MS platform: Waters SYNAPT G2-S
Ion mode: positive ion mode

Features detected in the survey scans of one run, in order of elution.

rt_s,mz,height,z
713,982.269,5.4e2,-
713,686.194,5.0e2,-
713,588.206,4.4e2,-
713,374.135,4.2e2,-
713,417.162,4.8e2,-
713,577.246,4.0e2,-
713,675.309,4.0e2,-
714,480.211,5.8e2,-
714,982.253,4.1e2,-
714,507.204,4.7e2,-
714,363.154,4.3e2,-
714,908.248,5.1e2,-
714,906.244,8.3e2,-
715,432.172,7.5e2,-
715,329.096,4.1e2,-
715,324.145,7.3e2,-
715,320.111,4.3e2,-
715,714.295,4.8e2,-
715,471.172,4.0e2,-
716,630.268,7.3e2,-
716,359.118,5.8e2,-
716,275.091,4.7e2,-
716,835.224,4.6e2,-
716,486.182,5.2e2,-
716,459.468,7.7e2,-
716,417.159,7.0e2,-
716,378.158,4.2e2,-
716,453.179,4.4e2,-
717,612.173,4.4e2,-
717,982.260,4.2e2,-
717,186.055,8.1e2,-
717,518.167,4.3e2,-
717,356.112,4.1e2,-
718,452.199,4.6e2,-
718,524.218,4.4e2,-
718,261.074,4.1e2,-
718,588.199,6.2e2,-
718,762.204,4.0e2,-
719,462.201,4.8e2,-
719,324.149,5.9e2,-
